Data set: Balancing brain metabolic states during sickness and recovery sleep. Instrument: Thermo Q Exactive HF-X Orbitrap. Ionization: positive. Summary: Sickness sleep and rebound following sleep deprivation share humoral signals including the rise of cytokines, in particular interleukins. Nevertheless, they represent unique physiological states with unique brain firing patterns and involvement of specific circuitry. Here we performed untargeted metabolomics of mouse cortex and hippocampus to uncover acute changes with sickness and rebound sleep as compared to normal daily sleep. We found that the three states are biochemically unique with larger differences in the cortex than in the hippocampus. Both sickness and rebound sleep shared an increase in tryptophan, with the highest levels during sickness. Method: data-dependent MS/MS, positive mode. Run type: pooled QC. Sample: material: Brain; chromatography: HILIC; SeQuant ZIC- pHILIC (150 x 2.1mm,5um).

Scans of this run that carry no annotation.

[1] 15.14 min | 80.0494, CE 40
strong (>30%): 80.049
weak (<5%): 53.039

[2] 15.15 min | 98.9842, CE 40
strong (>30%): 98.984
weak (<5%): 82.029 71.049 58.896 81.895

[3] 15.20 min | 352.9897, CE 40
strong (>30%): 176.971 158.961
medium (5-30%): 98.984

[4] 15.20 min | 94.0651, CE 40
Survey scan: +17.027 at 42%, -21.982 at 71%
strong (>30%): 94.065
weak (<5%): 65.067 64.260 55.618

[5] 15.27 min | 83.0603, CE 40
strong (>30%): 83.060 55.054
medium (5-30%): 70.949

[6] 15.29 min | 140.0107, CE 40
strong (>30%): 63.254 102.204 55.228

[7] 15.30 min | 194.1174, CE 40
strong (>30%): 176.971 158.961
medium (5-30%): 98.984 72.081
weak (<5%): 123.011

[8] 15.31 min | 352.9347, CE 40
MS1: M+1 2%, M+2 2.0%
strong (>30%): 176.971 158.961
medium (5-30%): 98.984

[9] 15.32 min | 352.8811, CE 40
strong (>30%): 176.971 158.961
medium (5-30%): 98.984

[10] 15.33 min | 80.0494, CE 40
strong (>30%): 80.049
weak (<5%): 53.039

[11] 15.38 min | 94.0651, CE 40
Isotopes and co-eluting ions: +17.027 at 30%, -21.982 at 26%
strong (>30%): 94.065
weak (<5%): 71.331 62.002 72.185 59.177

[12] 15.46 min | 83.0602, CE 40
strong (>30%): 83.060 55.054

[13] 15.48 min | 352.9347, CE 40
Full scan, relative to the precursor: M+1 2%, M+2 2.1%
strong (>30%): 176.971 158.961
medium (5-30%): 98.984

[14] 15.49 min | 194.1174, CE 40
strong (>30%): 176.971 158.961
medium (5-30%): 98.984
weak (<5%): 72.081 123.011

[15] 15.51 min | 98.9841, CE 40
strong (>30%): 98.984
weak (<5%): 82.029 71.049 79.054 80.973

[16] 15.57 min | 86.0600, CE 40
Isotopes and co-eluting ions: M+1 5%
strong (>30%): 86.060
weak (<5%): 69.033

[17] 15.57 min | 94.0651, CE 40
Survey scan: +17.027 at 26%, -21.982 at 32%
strong (>30%): 94.065
weak (<5%): 79.384 52.800 80.975 79.391

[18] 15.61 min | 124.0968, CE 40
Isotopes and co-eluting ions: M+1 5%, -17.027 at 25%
strong (>30%): 83.060 107.060
medium (5-30%): 82.074 55.079

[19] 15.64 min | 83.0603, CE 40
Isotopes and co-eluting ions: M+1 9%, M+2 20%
strong (>30%): 83.060 55.054

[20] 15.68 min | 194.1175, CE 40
strong (>30%): 176.971 158.961
medium (5-30%): 98.984 72.081
weak (<5%): 123.011

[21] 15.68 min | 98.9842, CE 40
strong (>30%): 98.984
weak (<5%): 82.029 71.049 81.070 82.034

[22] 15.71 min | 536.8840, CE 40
strong (>30%): 360.921 202.967 300.061
medium (5-30%): 299.061 220.978 504.110 167.055 73.047 304.298 158.960 225.044 536.884 142.992 342.910 91.058 416.036 149.044 90.989

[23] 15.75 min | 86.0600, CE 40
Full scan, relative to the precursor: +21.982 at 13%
strong (>30%): 86.060
weak (<5%): 69.034

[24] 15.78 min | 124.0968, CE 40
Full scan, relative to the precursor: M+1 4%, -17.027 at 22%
strong (>30%): 83.060
medium (5-30%): 107.060 89.060

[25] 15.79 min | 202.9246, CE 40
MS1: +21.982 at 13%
strong (>30%): 202.924
medium (5-30%): 88.047 194.978 84.114

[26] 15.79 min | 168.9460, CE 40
strong (>30%): 128.953
weak (<5%): 107.085 123.117 62.982 93.070 109.101 81.070 109.065 123.080 95.086 133.101

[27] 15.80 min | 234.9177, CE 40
strong (>30%): 128.953
weak (<5%): 62.982

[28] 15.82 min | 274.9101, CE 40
strong (>30%): 128.953
medium (5-30%): 274.910 234.918

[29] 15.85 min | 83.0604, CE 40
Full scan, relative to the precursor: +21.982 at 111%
strong (>30%): 83.060 55.054
medium (5-30%): 70.093

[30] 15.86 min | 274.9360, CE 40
strong (>30%): 128.953
medium (5-30%): 234.917

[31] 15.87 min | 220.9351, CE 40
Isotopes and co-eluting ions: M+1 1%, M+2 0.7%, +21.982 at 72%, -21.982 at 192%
strong (>30%): 202.924 220.935

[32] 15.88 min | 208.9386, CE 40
strong (>30%): 128.953

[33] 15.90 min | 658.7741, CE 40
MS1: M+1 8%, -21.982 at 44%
strong (>30%): 128.953
medium (5-30%): 658.775 472.827
weak (<5%): 62.982 304.281

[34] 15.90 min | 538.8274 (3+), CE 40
strong (>30%): 392.845 128.953 286.881 516.821 432.837 450.848 556.810
medium (5-30%): 366.866 472.832 326.873 410.855 498.810 391.837 431.830 325.865 186.912 762.694 285.873
weak (<5%): 497.802 534.826 506.110 301.059 445.836 1542.760 1024.447 284.961 207.559

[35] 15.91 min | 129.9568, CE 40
strong (>30%): 84.044 129.957
medium (5-30%): 62.982
weak (<5%): 57.070 112.076 74.096 88.076 56.050

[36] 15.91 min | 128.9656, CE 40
strong (>30%): 62.982
medium (5-30%): 55.037

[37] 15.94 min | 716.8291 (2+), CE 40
strong (>30%): 128.953 486.839
medium (5-30%): 870.702 446.845 499.830 304.272 888.703
weak (<5%): 486.768 304.307 1078.580 1065.279 661.010 374.786 183.052 784.540 268.289 103.625

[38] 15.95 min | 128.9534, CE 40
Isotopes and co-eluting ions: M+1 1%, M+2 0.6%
strong (>30%): 128.953
medium (5-30%): 62.982
weak (<5%): 84.963 101.957

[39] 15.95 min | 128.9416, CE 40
strong (>30%): 62.982
medium (5-30%): 84.964
weak (<5%): 61.974

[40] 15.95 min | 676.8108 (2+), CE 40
strong (>30%): 128.953 552.811
medium (5-30%): 976.671
weak (<5%): 870.704 948.675 446.846 261.449 118.980 132.676 285.827 371.641

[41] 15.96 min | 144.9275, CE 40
strong (>30%): 144.928 121.966
medium (5-30%): 62.929 111.868

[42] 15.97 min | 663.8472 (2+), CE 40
strong (>30%): 446.846 128.953
medium (5-30%): 227.099 227.070 764.740 304.284 781.935 538.117 375.268 349.955 527.704 178.085 128.345 212.450

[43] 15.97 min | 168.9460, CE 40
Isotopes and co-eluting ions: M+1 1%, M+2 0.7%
strong (>30%): 128.953
weak (<5%): 62.982

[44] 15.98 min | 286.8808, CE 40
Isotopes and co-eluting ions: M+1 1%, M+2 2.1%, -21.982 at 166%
strong (>30%): 186.912 286.881
medium (5-30%): 204.922
weak (<5%): 161.943

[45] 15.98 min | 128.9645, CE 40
strong (>30%): 62.982
medium (5-30%): 84.963 121.999

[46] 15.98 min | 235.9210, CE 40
strong (>30%): 128.953 129.957
medium (5-30%): 159.065
weak (<5%): 146.989 62.982 218.939

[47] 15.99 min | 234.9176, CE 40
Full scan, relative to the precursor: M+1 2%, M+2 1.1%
strong (>30%): 128.953
weak (<5%): 62.982

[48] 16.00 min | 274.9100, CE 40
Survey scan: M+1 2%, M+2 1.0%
strong (>30%): 128.953
medium (5-30%): 274.910 234.918

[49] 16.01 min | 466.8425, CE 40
strong (>30%): 128.953
medium (5-30%): 62.982

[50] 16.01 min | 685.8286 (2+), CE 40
strong (>30%): 128.953 870.703
medium (5-30%): 499.827 230.151 888.703
weak (<5%): 304.296 696.758 763.275 1039.012 352.190 317.384 168.010

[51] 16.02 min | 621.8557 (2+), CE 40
strong (>30%): 128.953
medium (5-30%): 413.860 658.777 698.764 232.816 86.571 144.927 93.184 666.294 86.128 133.199
